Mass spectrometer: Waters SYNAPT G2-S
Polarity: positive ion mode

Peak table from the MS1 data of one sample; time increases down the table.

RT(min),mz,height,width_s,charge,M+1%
14.46,1021.540,1.9e4,13,-,-
14.46,1021.397,1.9e4,13,-,-
14.46,1021.470,1.8e4,20,-,-
14.46,1021.613,1.7e4,13,-,-
14.46,893.785,1.7e4,20,-,-
14.46,953.305,1.6e4,15,3,96
14.46,1021.684,1.6e4,11,-,-
14.46,894.035,1.6e4,22,-,-
14.46,1099.966,1.5e4,11,-,-
14.46,1021.327,1.5e4,13,-,-
14.46,1100.041,1.4e4,13,-,-
14.46,1099.891,1.4e4,18,-,-
14.46,953.706,1.4e4,20,-,-
14.46,1100.120,1.3e4,15,-,-
14.46,1191.546,1.2e4,11,-,-
14.46,1191.628,1.1e4,13,-,-
14.46,953.772,1.1e4,18,-,-
14.46,1099.813,1.0e4,11,-,-
14.46,841.620,1.0e4,22,1,30
14.46,1021.253,9.2e3,13,2,131
14.46,1191.462,9.2e3,13,-,-
14.46,1099.735,9.1e3,13,-,-
14.46,953.170,8.8e3,18,3,274
14.46,1021.826,8.8e3,20,-,-
14.46,894.286,8.2e3,20,-,-
14.46,1021.182,7.9e3,13,-,-
14.46,1191.797,7.8e3,11,-,-
14.46,1191.378,6.9e3,13,3,110
14.46,1191.882,6.4e3,13,-,-
14.46,840.384,5.6e3,20,-,-
14.46,941.700,5.3e3,36,1,43
14.46,840.211,4.5e3,20,-,-
14.46,1191.964,4.3e3,13,-,-
14.46,1191.297,3.2e3,18,-,-
14.46,1099.580,2.9e3,22,-,-
14.46,853.654,2.6e3,19,-,-
14.46,1023.681,2.6e3,7,-,-
14.50,98.961,4.8e4,11,-,-
14.50,139.988,2.6e4,11,-,-
14.50,893.973,2.0e4,20,-,-
